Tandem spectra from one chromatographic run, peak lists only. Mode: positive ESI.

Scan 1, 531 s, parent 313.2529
strong (>30%): 313.252
medium (5-30%): 109.099 121.101 123.084 139.146 143.087 147.120 202.175 223.209 255.207 267.178 268.167 270.278 271.281 293.285 295.237 311.237 311.299

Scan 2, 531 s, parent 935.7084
strong (>30%): 477.333 479.349 480.352
medium (5-30%): 478.337 481.356 935.700
weak (<5%): 705.502

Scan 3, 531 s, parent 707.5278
strong (>30%): 479.349 479.850 480.353
medium (5-30%): 477.331 478.337 481.352
weak (<5%): 478.845 497.361 707.531

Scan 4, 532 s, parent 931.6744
strong (>30%): 477.334 479.349
medium (5-30%): 478.338 480.352
weak (<5%): 497.359

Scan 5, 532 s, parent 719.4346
strong (>30%): 719.433
medium (5-30%): 217.084 503.299 527.332 587.353 588.358
weak (<5%): 276.098 359.149 479.350 480.354 504.300 505.317 545.342 589.363 685.430 687.408 717.413 717.471

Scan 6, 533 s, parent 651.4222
strong (>30%): 651.423
medium (5-30%): 123.089 176.155 219.148 246.087 271.128 295.127 311.135 450.266 505.284 529.320 531.298 563.338 593.423 594.443 619.401 649.387 649.437

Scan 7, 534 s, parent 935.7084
strong (>30%): 477.333 479.348
medium (5-30%): 478.337 480.352 481.353 935.710

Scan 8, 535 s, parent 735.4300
strong (>30%): 503.298 735.428
medium (5-30%): 345.129 504.300 603.348
weak (<5%): 251.085 319.116 443.203 443.276 445.183 477.210 478.213 505.302 531.326 604.351 702.431 703.402

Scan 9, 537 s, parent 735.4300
strong (>30%): 735.429
medium (5-30%): 345.129 503.297 504.300
weak (<5%): 149.058 262.116 289.140 427.171 443.204 443.278 445.183 446.186 477.208 478.217 505.306 531.328 603.354 701.421

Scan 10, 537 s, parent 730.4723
strong (>30%): 503.297
medium (5-30%): 203.101 251.087 289.110 289.141 345.129 415.282 417.193 443.207 443.278 445.184 477.206 504.294 531.325 717.411 726.430 727.427 728.441

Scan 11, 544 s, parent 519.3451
strong (>30%): 479.350 519.344
medium (5-30%): 128.060 135.112 145.102 158.964 159.114 173.099 178.097 263.116 290.191 320.192 393.204 457.049 477.328 479.121 479.277 480.350

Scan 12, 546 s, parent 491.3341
strong (>30%): 124.012 205.126 277.086 320.243 453.325 459.315 491.331
medium (5-30%): 174.976 176.929 196.122 242.279 253.878 282.194 317.285 375.250 389.266 403.264 488.357

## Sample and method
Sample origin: Cyanobacteria
MS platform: maXis
Preparation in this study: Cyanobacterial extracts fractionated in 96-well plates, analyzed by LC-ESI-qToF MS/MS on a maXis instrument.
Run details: method: LC-ESI-qToF MS/MS, maXis
Title: Cyanobacteria
